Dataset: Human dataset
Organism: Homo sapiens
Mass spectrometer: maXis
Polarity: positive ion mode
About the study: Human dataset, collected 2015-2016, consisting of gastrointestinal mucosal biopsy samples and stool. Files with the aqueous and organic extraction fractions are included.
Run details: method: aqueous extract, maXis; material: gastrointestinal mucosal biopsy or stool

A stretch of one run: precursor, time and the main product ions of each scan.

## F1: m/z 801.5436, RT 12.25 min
mz = { 109.096, 144.080, 152.076, 184.074, 213.134, 347.322, 375.215, 469.275, 469.353, 497.379, 538.514, 539.522, 540.529, 541.332, 573.348, 621.424, 663.457, 798.519, 799.501, 799.568, 799.610, 801.537 };
intensity = { 9, 10, 8, 11, 8, 8, 9, 13, 9, 11, 45, 40, 13, 9, 8, 11, 8, 13, 13, 14, 15, 100 };

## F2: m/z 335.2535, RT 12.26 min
mz = { 107.088, 108.903, 110.109, 116.949, 119.087, 123.075, 135.112, 139.114, 140.114, 152.106, 165.142, 171.012, 196.169, 198.184, 210.178, 223.020, 231.002, 250.921, 262.259, 280.264, 295.213, 335.257 };
intensity = { 41, 36, 35, 37, 35, 38, 39, 51, 36, 60, 33, 40, 33, 37, 57, 33, 36, 35, 34, 71, 39, 100 };

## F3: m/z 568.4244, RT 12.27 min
mz = { 105.071, 107.085, 133.100, 145.102, 147.117, 157.099, 159.115, 161.130, 169.100, 171.118, 173.132, 175.147, 183.116, 185.132, 197.129, 209.130, 210.135, 251.178, 263.177, 265.187, 338.258, 476.359 };
intensity = { 44, 41, 72, 73, 68, 59, 100, 40, 46, 57, 52, 95, 56, 53, 57, 78, 41, 41, 60, 38, 39, 45 };

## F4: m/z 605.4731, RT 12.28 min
mz = { 91.051, 117.089, 147.118, 148.060, 171.144, 175.147, 176.132, 195.120, 218.102, 243.212, 307.222, 321.208, 322.211, 325.726, 339.219, 340.221, 361.200, 547.277, 565.522, 603.418, 603.483, 605.472 };
intensity = { 14, 14, 13, 9, 10, 14, 11, 10, 12, 11, 23, 27, 14, 9, 35, 13, 11, 15, 13, 11, 10, 100 };

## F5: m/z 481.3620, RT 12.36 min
mz = { 115.967, 165.084, 188.120, 191.079, 194.056, 212.083, 220.956, 231.983, 251.063, 252.928, 321.202, 321.955, 336.999, 357.210, 364.810, 368.025, 400.245, 445.342, 478.403, 479.265, 479.350, 481.365 };
intensity = { 3, 4, 3, 3, 3, 4, 4, 3, 4, 4, 4, 4, 4, 4, 4, 4, 4, 3, 4, 4, 9, 100 };

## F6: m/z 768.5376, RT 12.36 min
mz = { 115.073, 137.100, 157.102, 175.130, 233.171, 313.197, 355.260, 356.268, 357.276, 358.281, 362.306, 373.273, 433.267, 491.312, 503.318, 563.385, 607.407, 712.587, 766.005, 766.161, 766.512, 766.837 };
intensity = { 12, 17, 15, 15, 16, 15, 14, 14, 100, 59, 25, 23, 20, 18, 15, 14, 15, 13, 16, 29, 55, 36 };

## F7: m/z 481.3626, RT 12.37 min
mz = { 123.119, 126.016, 135.115, 139.043, 158.118, 165.087, 175.090, 179.007, 213.120, 221.134, 251.233, 255.939, 267.117, 280.206, 296.048, 296.161, 339.222, 343.229, 357.311, 406.096, 479.342, 481.363 };
intensity = { 2, 2, 2, 2, 2, 2, 2, 2, 2, 2, 2, 2, 2, 2, 2, 2, 3, 2, 2, 2, 3, 100 };

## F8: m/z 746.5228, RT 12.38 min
mz = { 115.075, 117.093, 157.102, 157.121, 159.133, 175.131, 186.123, 313.188, 331.202, 338.302, 415.226, 429.273, 447.293, 505.330, 563.374, 621.411, 642.399, 679.454, 730.591, 737.505, 738.509, 744.503 };
intensity = { 44, 44, 46, 49, 30, 47, 49, 47, 35, 35, 27, 27, 100, 97, 66, 33, 28, 50, 29, 28, 39, 33 };

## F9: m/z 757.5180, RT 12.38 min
mz = { 99.083, 117.093, 157.124, 177.055, 184.096, 188.101, 288.154, 299.256, 313.200, 343.195, 362.297, 421.321, 423.749, 447.302, 482.302, 563.385, 621.413, 680.460, 739.366, 754.557, 755.559, 757.514 };
intensity = { 3, 5, 3, 2, 2, 2, 2, 4, 3, 3, 3, 4, 3, 3, 3, 4, 4, 3, 3, 5, 5, 100 };

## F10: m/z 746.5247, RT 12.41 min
mz = { 115.076, 117.093, 186.121, 215.143, 233.177, 234.178, 313.200, 331.208, 338.303, 367.270, 389.250, 447.291, 448.293, 505.335, 506.340, 507.338, 563.376, 621.414, 622.419, 661.466, 679.458, 737.504 };
intensity = { 37, 64, 42, 30, 37, 51, 59, 42, 38, 31, 96, 100, 39, 78, 49, 41, 90, 78, 47, 31, 31, 84 };

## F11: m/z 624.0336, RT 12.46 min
mz = { 269.934, 289.942, 331.952, 351.958, 393.968, 413.976, 415.971, 455.985, 475.991, 477.988, 540.005, 541.007, 558.014, 622.029, 624.031 };
intensity = { 1, 1, 1, 1, 3, 2, 2, 2, 3, 5, 11, 2, 4, 100, 3 };

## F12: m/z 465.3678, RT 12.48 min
mz = { 105.070, 145.015, 147.110, 153.020, 165.162, 167.055, 173.134, 181.049, 191.105, 205.116, 206.127, 229.028, 257.106, 336.171, 336.960, 344.203, 366.325, 436.366, 447.357, 450.463, 463.350, 465.365 };
intensity = { 8, 6, 8, 7, 10, 8, 7, 7, 7, 8, 7, 7, 7, 7, 8, 7, 8, 11, 7, 7, 21, 100 };

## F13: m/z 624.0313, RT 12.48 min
mz = { 287.949, 289.941, 331.952, 351.958, 393.969, 413.977, 415.973, 455.986, 457.979, 475.994, 477.988, 540.005, 541.004, 558.016, 622.028, 624.033 };
intensity = { 1, 2, 2, 2, 3, 2, 2, 4, 1, 3, 5, 12, 2, 5, 100, 3 };

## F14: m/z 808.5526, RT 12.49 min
mz = { 175.127, 184.073, 195.145, 215.145, 244.143, 301.153, 389.251, 390.278, 401.265, 489.313, 497.273, 549.349, 550.503, 552.534, 553.535, 628.552, 665.997, 737.457, 770.478, 805.523, 805.571, 808.551 };
intensity = { 5, 5, 4, 5, 4, 4, 3, 4, 3, 4, 4, 4, 4, 21, 4, 4, 4, 4, 4, 4, 4, 100 };

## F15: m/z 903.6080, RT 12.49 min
mz = { 99.079, 117.091, 159.140, 188.095, 208.114, 245.222, 279.230, 315.301, 375.200, 389.252, 433.275, 463.354, 465.362, 488.190, 588.439, 613.456, 616.491, 663.406, 671.344, 707.428, 901.616, 903.611 };
intensity = { 7, 7, 7, 7, 7, 11, 8, 8, 7, 9, 7, 7, 7, 7, 8, 7, 7, 10, 7, 7, 14, 100 };

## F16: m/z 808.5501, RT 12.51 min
mz = { 121.100, 144.077, 147.077, 281.260, 299.136, 301.157, 313.205, 322.852, 490.325, 501.322, 532.496, 552.532, 623.397, 626.319, 704.112, 722.728, 791.527, 792.330, 796.256, 805.566, 805.874, 808.549 };
intensity = { 7, 5, 4, 5, 5, 5, 5, 5, 5, 5, 6, 14, 6, 4, 5, 5, 5, 5, 5, 5, 4, 100 };

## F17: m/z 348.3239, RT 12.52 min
mz = { 44.974, 95.087, 107.089, 109.051, 109.105, 112.076, 121.100, 125.137, 178.124, 178.155, 179.144, 186.959, 199.183, 217.048, 238.217, 241.113, 251.116, 277.216, 320.333, 323.237, 346.306, 348.325 };
intensity = { 7, 6, 8, 7, 7, 14, 12, 6, 6, 8, 12, 6, 7, 7, 6, 6, 6, 6, 7, 6, 6, 100 };

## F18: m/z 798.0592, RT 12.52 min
mz = { 117.093, 157.099, 175.133, 184.072, 186.122, 375.229, 389.249, 390.244, 433.277, 447.290, 494.283, 505.332, 506.319, 538.511, 550.365, 563.367, 607.404, 621.420, 679.456, 680.463, 723.476, 795.533 };
intensity = { 29, 19, 29, 18, 21, 19, 36, 19, 35, 34, 30, 29, 21, 100, 21, 27, 36, 31, 20, 21, 19, 36 };

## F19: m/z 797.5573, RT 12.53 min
mz = { 117.090, 149.135, 157.120, 159.114, 175.133, 357.219, 389.249, 433.274, 447.296, 491.316, 494.286, 505.340, 506.331, 538.517, 539.520, 549.353, 665.450, 679.458, 737.469, 781.528, 794.529, 795.547 };
intensity = { 31, 24, 31, 27, 33, 26, 39, 26, 42, 36, 30, 54, 29, 100, 57, 24, 30, 27, 31, 31, 25, 39 };

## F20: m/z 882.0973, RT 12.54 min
mz = { 108.090, 112.999, 115.077, 131.066, 147.062, 155.119, 159.137, 175.130, 184.069, 204.148, 236.167, 263.240, 437.318, 483.172, 493.671, 677.437, 736.095, 878.714, 878.926, 879.651, 880.564, 882.096 };
intensity = { 5, 5, 4, 7, 4, 6, 5, 10, 4, 4, 5, 5, 5, 5, 5, 6, 4, 4, 5, 5, 7, 100 };

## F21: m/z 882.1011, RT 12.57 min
mz = { 175.127, 180.096, 206.141, 249.159, 277.214, 301.248, 319.222, 431.143, 679.473, 703.970, 751.504, 755.465, 798.296, 811.574, 825.538, 878.258, 878.556, 878.878, 879.570, 879.910, 880.578, 882.101 };
intensity = { 6, 6, 4, 4, 5, 4, 6, 4, 5, 4, 4, 5, 4, 4, 4, 4, 4, 4, 6, 5, 6, 100 };

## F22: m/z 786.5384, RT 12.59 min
mz = { 109.990, 148.006, 175.133, 184.074, 197.140, 215.164, 291.211, 353.252, 377.246, 487.262, 487.338, 505.335, 507.488, 604.527, 605.551, 617.488, 621.415, 679.452, 783.559, 784.500, 784.594, 786.535 };
intensity = { 2, 3, 5, 3, 2, 2, 3, 3, 2, 3, 3, 2, 3, 3, 3, 3, 3, 2, 3, 3, 3, 100 };

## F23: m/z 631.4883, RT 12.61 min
mz = { 115.079, 117.090, 137.115, 275.147, 313.188, 321.238, 322.242, 333.196, 333.238, 334.240, 335.247, 448.282, 505.317, 508.309, 585.493, 591.382, 597.379, 628.451, 629.423, 629.468, 629.751, 631.491 };
intensity = { 6, 4, 3, 3, 3, 60, 13, 4, 100, 25, 4, 5, 3, 3, 4, 4, 3, 4, 12, 6, 17, 61 };

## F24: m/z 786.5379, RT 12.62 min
mz = { 108.088, 133.082, 137.108, 139.104, 148.006, 157.103, 166.122, 175.132, 309.228, 346.074, 410.176, 447.290, 488.286, 505.324, 526.516, 563.373, 619.489, 621.431, 679.470, 769.986, 783.611, 786.535 };
intensity = { 3, 3, 2, 2, 2, 2, 2, 3, 2, 2, 2, 5, 2, 2, 2, 2, 2, 2, 3, 2, 2, 100 };

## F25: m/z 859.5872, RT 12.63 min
mz = { 115.071, 117.091, 166.123, 175.134, 177.127, 184.081, 188.103, 206.144, 212.127, 306.156, 331.260, 441.331, 447.293, 502.234, 597.495, 665.442, 680.466, 680.746, 709.446, 800.871, 856.584, 859.583 };
intensity = { 3, 9, 5, 6, 3, 3, 3, 5, 3, 3, 3, 3, 3, 3, 3, 3, 4, 3, 3, 3, 4, 100 };

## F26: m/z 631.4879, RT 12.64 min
mz = { 133.088, 145.104, 166.130, 215.158, 313.196, 315.224, 321.240, 322.237, 333.236, 334.243, 335.229, 377.216, 405.239, 447.283, 493.297, 505.326, 600.384, 609.391, 629.412, 629.469, 629.747, 631.487 };
intensity = { 13, 9, 14, 10, 9, 9, 34, 18, 100, 15, 9, 14, 9, 10, 9, 10, 10, 10, 39, 31, 59, 60 };

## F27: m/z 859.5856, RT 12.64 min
mz = { 108.090, 117.094, 177.117, 180.105, 184.073, 205.148, 209.117, 215.144, 264.277, 317.145, 329.216, 361.228, 382.225, 442.310, 477.289, 581.346, 673.103, 784.495, 826.559, 856.586, 857.599, 859.583 };
intensity = { 3, 4, 4, 3, 3, 3, 3, 3, 5, 3, 3, 3, 3, 3, 4, 3, 4, 3, 4, 4, 6, 100 };

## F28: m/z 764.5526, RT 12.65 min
mz = { 102.063, 108.086, 117.090, 126.022, 135.114, 137.104, 175.133, 204.153, 211.143, 233.174, 302.138, 341.280, 357.274, 366.324, 407.287, 464.281, 466.294, 467.299, 760.819, 761.263, 761.487, 762.122 };
intensity = { 16, 49, 32, 36, 19, 32, 54, 21, 31, 23, 21, 20, 100, 18, 21, 23, 61, 26, 15, 16, 16, 24 };

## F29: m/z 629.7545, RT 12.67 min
mz = { 117.093, 175.134, 186.118, 203.106, 321.238, 323.224, 333.241, 334.241, 377.225, 389.244, 391.196, 410.252, 435.251, 447.295, 493.298, 494.299, 498.281, 563.369, 609.386, 627.457, 627.756, 629.749 };
intensity = { 9, 14, 11, 7, 15, 7, 49, 12, 8, 7, 7, 9, 6, 7, 11, 8, 7, 7, 8, 11, 9, 100 };

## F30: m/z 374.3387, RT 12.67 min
mz = { 95.089, 112.075, 113.077, 123.119, 124.113, 137.098, 138.096, 140.111, 152.108, 153.098, 157.109, 157.126, 175.153, 177.155, 183.117, 197.084, 238.177, 255.230, 268.084, 271.929, 333.106, 374.340 };
intensity = { 12, 11, 10, 10, 12, 10, 12, 12, 11, 10, 11, 10, 10, 10, 11, 11, 12, 11, 12, 10, 11, 100 };

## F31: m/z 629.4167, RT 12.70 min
mz = { 102.066, 108.088, 117.089, 151.079, 158.103, 186.124, 232.153, 244.164, 301.158, 321.234, 333.236, 335.132, 337.163, 389.243, 419.242, 563.365, 586.408, 591.372, 626.415, 627.447, 627.895, 629.417 };
intensity = { 6, 6, 8, 6, 6, 6, 7, 6, 6, 7, 15, 6, 6, 12, 7, 6, 8, 6, 7, 29, 8, 100 };

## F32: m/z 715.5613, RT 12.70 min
mz = { 131.067, 135.118, 163.145, 164.157, 181.120, 195.141, 249.184, 262.250, 263.195, 264.265, 265.268, 354.739, 357.278, 358.277, 359.290, 360.294, 404.217, 518.495, 519.488, 534.481, 536.496, 715.557 };
intensity = { 23, 47, 34, 20, 35, 31, 28, 23, 24, 92, 36, 23, 100, 20, 65, 39, 27, 41, 32, 21, 23, 38 };

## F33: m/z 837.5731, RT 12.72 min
mz = { 108.086, 115.074, 137.105, 157.122, 165.094, 175.133, 186.107, 349.263, 469.361, 495.389, 519.148, 595.416, 621.422, 629.395, 669.560, 834.202, 834.561, 834.881, 835.051, 835.203, 835.565, 837.572 };
intensity = { 4, 9, 4, 5, 4, 4, 4, 4, 4, 4, 4, 4, 4, 5, 4, 6, 9, 7, 4, 4, 8, 100 };

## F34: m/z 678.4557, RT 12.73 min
mz = { 109.103, 115.078, 117.090, 133.084, 175.132, 242.251, 264.268, 265.272, 266.245, 357.281, 465.265, 488.482, 489.479, 506.486, 507.494, 536.503, 538.515, 564.379, 581.336, 660.501, 676.445, 678.447 };
intensity = { 11, 10, 10, 11, 9, 8, 67, 19, 17, 19, 9, 38, 15, 32, 13, 9, 15, 10, 11, 12, 12, 100 };

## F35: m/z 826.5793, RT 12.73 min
mz = { 115.077, 117.090, 157.103, 175.134, 177.116, 186.124, 219.158, 233.173, 313.195, 389.251, 429.284, 433.277, 447.291, 491.321, 505.329, 535.334, 563.372, 566.549, 567.548, 621.414, 665.441, 723.483 };
intensity = { 18, 35, 22, 28, 22, 32, 21, 20, 21, 30, 19, 27, 24, 20, 24, 19, 57, 100, 35, 26, 19, 23 };

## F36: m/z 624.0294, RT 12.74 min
mz = { 331.952, 351.960, 393.971, 413.974, 415.971, 455.986, 475.990, 477.987, 540.003, 541.006, 558.014, 622.028, 624.032 };
intensity = { 2, 1, 3, 2, 2, 2, 3, 4, 13, 2, 4, 100, 3 };

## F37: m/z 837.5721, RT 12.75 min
mz = { 117.098, 137.105, 157.105, 175.130, 293.165, 295.206, 298.123, 331.691, 349.269, 375.238, 389.244, 465.102, 499.966, 621.409, 679.454, 814.908, 834.192, 834.553, 834.869, 835.493, 835.565, 837.570 };
intensity = { 2, 4, 3, 3, 3, 3, 2, 2, 3, 3, 3, 2, 2, 3, 3, 4, 3, 4, 3, 3, 4, 100 };

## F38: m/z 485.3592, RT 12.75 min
mz = { 116.066, 153.022, 161.055, 163.038, 174.085, 176.124, 192.074, 193.192, 202.086, 218.081, 227.104, 269.203, 282.198, 311.138, 353.099, 361.321, 362.275, 377.249, 444.326, 464.429, 483.379, 485.357 };
intensity = { 3, 4, 3, 3, 4, 3, 3, 3, 3, 3, 3, 4, 3, 4, 4, 3, 3, 4, 3, 4, 38, 100 };

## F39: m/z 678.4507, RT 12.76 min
mz = { 115.073, 117.092, 120.043, 137.126, 157.119, 175.135, 187.151, 191.175, 215.182, 221.161, 264.266, 357.277, 488.481, 489.486, 506.490, 507.497, 508.505, 524.294, 535.468, 536.461, 660.505, 678.449 };
intensity = { 10, 7, 9, 9, 9, 8, 13, 8, 8, 8, 35, 28, 23, 13, 20, 10, 19, 8, 12, 10, 12, 100 };

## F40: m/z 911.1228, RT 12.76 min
mz = { 101.042, 108.082, 117.092, 157.101, 166.128, 175.131, 182.117, 195.103, 235.155, 268.139, 283.015, 369.175, 388.248, 563.392, 659.096, 737.519, 825.538, 840.195, 908.642, 908.931, 909.548, 911.120 };
intensity = { 4, 4, 7, 4, 7, 8, 4, 4, 4, 4, 7, 5, 4, 4, 4, 4, 4, 4, 7, 4, 4, 100 };

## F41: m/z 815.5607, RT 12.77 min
mz = { 117.092, 133.082, 135.084, 166.124, 175.132, 176.137, 184.075, 196.083, 233.176, 286.066, 447.288, 449.247, 505.325, 514.822, 552.527, 553.531, 554.537, 563.375, 609.238, 737.554, 796.517, 815.556 };
intensity = { 9, 3, 3, 4, 10, 3, 4, 3, 4, 4, 4, 3, 4, 3, 14, 6, 4, 3, 3, 4, 4, 100 };

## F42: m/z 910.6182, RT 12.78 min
mz = { 141.093, 157.101, 175.130, 186.124, 209.146, 248.173, 299.217, 347.207, 349.269, 359.183, 447.298, 524.253, 547.522, 584.270, 587.999, 610.467, 748.431, 854.236, 899.100, 907.613, 908.249, 910.617 };
intensity = { 4, 4, 5, 4, 4, 4, 5, 4, 4, 4, 4, 4, 4, 4, 4, 4, 4, 6, 5, 4, 4, 100 };

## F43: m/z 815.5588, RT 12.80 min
mz = { 108.084, 115.079, 117.091, 175.129, 184.073, 186.120, 235.174, 273.181, 306.717, 308.294, 326.305, 389.245, 406.356, 445.304, 552.532, 553.533, 563.376, 621.418, 680.463, 737.498, 813.522, 815.558 };
intensity = { 2, 3, 3, 5, 3, 2, 2, 2, 1, 2, 2, 2, 2, 2, 4, 6, 2, 2, 2, 2, 2, 100 };

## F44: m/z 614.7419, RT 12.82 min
mz = { 133.089, 147.112, 175.129, 183.061, 321.231, 336.218, 337.240, 423.250, 433.265, 447.286, 448.300, 463.287, 467.789, 527.315, 563.370, 590.062, 598.387, 611.445, 612.475, 612.736, 613.130, 614.738 };
intensity = { 13, 10, 10, 8, 10, 11, 9, 9, 11, 12, 9, 10, 8, 9, 9, 9, 10, 10, 13, 17, 9, 100 };

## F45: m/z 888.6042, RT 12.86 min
mz = { 117.090, 154.107, 157.105, 175.133, 233.184, 273.181, 317.202, 360.210, 404.765, 416.265, 469.353, 475.277, 491.305, 593.378, 679.455, 815.578, 847.781, 885.629, 885.687, 885.894, 886.628, 888.602 };
intensity = { 6, 7, 7, 6, 4, 4, 4, 4, 4, 4, 4, 4, 4, 5, 3, 5, 4, 4, 5, 3, 4, 100 };

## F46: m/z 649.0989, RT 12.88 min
mz = { 108.086, 117.091, 137.106, 186.120, 197.114, 205.105, 292.218, 355.258, 371.233, 377.210, 389.249, 409.262, 439.271, 505.329, 506.341, 509.452, 543.343, 614.639, 624.084, 646.665, 647.409, 649.096 };
intensity = { 8, 6, 6, 9, 5, 7, 6, 6, 6, 6, 6, 8, 7, 5, 11, 6, 5, 6, 6, 5, 8, 100 };

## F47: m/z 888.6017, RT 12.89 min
mz = { 117.090, 144.075, 157.104, 175.143, 201.154, 204.154, 215.141, 233.182, 274.185, 389.254, 446.346, 447.286, 483.339, 523.455, 601.492, 660.727, 709.469, 731.819, 739.500, 815.586, 836.542, 888.604 };
intensity = { 6, 6, 5, 5, 6, 6, 5, 5, 5, 6, 5, 5, 5, 5, 5, 5, 5, 5, 6, 5, 5, 100 };

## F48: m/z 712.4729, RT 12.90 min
mz = { 133.098, 137.107, 151.088, 157.124, 175.134, 213.162, 233.173, 262.255, 339.270, 340.270, 407.214, 414.299, 415.297, 451.820, 549.346, 651.417, 671.945, 677.432, 699.046, 706.469, 710.484, 712.472 };
intensity = { 10, 8, 8, 10, 11, 8, 10, 11, 24, 9, 9, 21, 13, 8, 8, 12, 8, 8, 8, 11, 11, 100 };

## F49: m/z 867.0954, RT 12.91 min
mz = { 117.091, 157.105, 169.104, 176.134, 209.149, 266.184, 273.192, 389.250, 447.268, 448.293, 505.323, 520.287, 521.316, 530.546, 679.455, 793.142, 797.534, 809.855, 819.892, 823.019, 864.072, 867.092 };
intensity = { 10, 4, 3, 4, 3, 3, 5, 3, 6, 5, 6, 3, 4, 3, 3, 5, 4, 5, 3, 3, 6, 100 };

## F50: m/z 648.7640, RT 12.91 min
mz = { 108.084, 109.101, 133.088, 166.087, 234.079, 257.202, 291.210, 313.275, 334.058, 388.217, 390.243, 430.263, 493.315, 552.536, 563.361, 621.381, 624.405, 624.745, 639.894, 645.771, 645.931, 648.762 };
intensity = { 8, 5, 6, 5, 5, 5, 5, 5, 5, 5, 6, 5, 5, 6, 5, 5, 9, 5, 5, 5, 7, 100 };

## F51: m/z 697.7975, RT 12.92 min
mz = { 117.094, 133.088, 147.102, 165.101, 175.132, 264.265, 277.215, 282.279, 303.186, 304.254, 323.255, 324.254, 396.258, 397.268, 415.295, 561.350, 595.384, 607.371, 682.553, 694.510, 695.515, 697.793 };
intensity = { 8, 7, 8, 8, 11, 11, 7, 10, 7, 9, 13, 8, 7, 10, 8, 7, 7, 9, 13, 18, 48, 100 };

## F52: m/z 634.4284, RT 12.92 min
mz = { 115.078, 117.092, 151.108, 157.106, 161.129, 175.133, 186.120, 195.146, 233.179, 234.171, 321.238, 351.215, 357.270, 389.247, 391.231, 419.226, 450.274, 477.263, 563.377, 631.429, 632.435, 632.492 };
intensity = { 41, 38, 43, 42, 32, 40, 43, 39, 36, 34, 41, 50, 37, 100, 34, 43, 44, 48, 44, 37, 40, 44 };

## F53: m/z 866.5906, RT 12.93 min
mz = { 115.077, 117.090, 215.132, 245.085, 329.187, 374.225, 375.227, 389.248, 470.258, 491.300, 549.340, 601.360, 621.415, 665.444, 672.907, 679.482, 691.736, 809.867, 810.200, 864.634, 864.922, 866.592 };
intensity = { 3, 4, 3, 3, 4, 3, 3, 2, 3, 3, 5, 2, 4, 3, 3, 3, 2, 3, 3, 3, 3, 100 };

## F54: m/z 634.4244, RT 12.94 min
mz = { 115.075, 117.094, 137.109, 175.129, 186.119, 233.168, 391.221, 447.270, 447.294, 449.258, 449.285, 565.357, 587.401, 621.418, 627.370, 630.449, 631.522, 632.091, 632.420, 632.498, 632.745, 634.423 };
intensity = { 6, 5, 7, 5, 7, 5, 7, 6, 8, 5, 5, 6, 5, 5, 4, 6, 6, 5, 7, 7, 5, 100 };

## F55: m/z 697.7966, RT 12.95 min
mz = { 166.125, 173.181, 177.108, 195.007, 207.116, 233.176, 264.265, 321.246, 322.248, 339.265, 397.269, 414.288, 414.321, 415.308, 523.316, 524.495, 581.358, 611.746, 689.664, 693.948, 695.518, 697.795 };
intensity = { 5, 6, 7, 9, 6, 6, 12, 10, 7, 11, 6, 7, 6, 7, 6, 9, 6, 6, 5, 6, 47, 100 };

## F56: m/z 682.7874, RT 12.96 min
mz = { 108.085, 117.089, 175.130, 203.176, 233.177, 267.282, 363.193, 400.245, 447.288, 460.305, 468.301, 490.499, 508.505, 509.508, 510.508, 527.376, 537.330, 538.519, 539.512, 679.142, 679.457, 682.787 };
intensity = { 8, 16, 5, 8, 6, 7, 8, 5, 8, 6, 5, 7, 80, 37, 11, 7, 6, 5, 5, 5, 6, 100 };

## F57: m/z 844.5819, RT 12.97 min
mz = { 108.086, 115.076, 117.091, 157.124, 166.126, 175.132, 184.075, 233.174, 291.211, 431.937, 445.270, 447.283, 484.370, 505.330, 509.291, 583.693, 619.741, 795.540, 833.553, 837.181, 841.556, 844.575 };
intensity = { 4, 3, 3, 3, 2, 4, 3, 4, 3, 2, 3, 2, 3, 2, 2, 2, 2, 3, 2, 2, 3, 100 };

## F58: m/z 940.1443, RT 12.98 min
mz = { 108.097, 115.073, 191.182, 221.199, 223.148, 245.213, 275.178, 310.201, 325.073, 356.255, 368.250, 513.224, 598.367, 613.436, 621.409, 688.431, 702.930, 753.501, 936.631, 938.535, 938.620, 940.144 };
intensity = { 4, 4, 4, 4, 6, 4, 4, 4, 4, 4, 4, 4, 4, 4, 5, 4, 4, 4, 6, 5, 4, 100 };

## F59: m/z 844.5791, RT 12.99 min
mz = { 108.087, 108.107, 117.089, 137.107, 157.100, 175.133, 176.139, 184.064, 186.122, 299.258, 331.215, 429.277, 447.290, 564.375, 622.421, 679.456, 712.720, 737.494, 795.551, 842.612, 843.068, 844.580 };
intensity = { 2, 2, 4, 2, 2, 4, 2, 2, 3, 2, 2, 2, 2, 2, 2, 2, 2, 2, 2, 2, 2, 100 };

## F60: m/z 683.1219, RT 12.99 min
mz = { 117.094, 166.133, 175.133, 180.102, 221.140, 233.172, 381.229, 447.294, 449.252, 479.290, 490.496, 505.304, 508.504, 509.509, 510.516, 528.391, 548.388, 595.371, 673.387, 680.448, 681.482, 683.119 };
intensity = { 5, 4, 5, 5, 4, 8, 5, 6, 4, 6, 5, 5, 28, 28, 5, 4, 4, 4, 4, 4, 4, 100 };
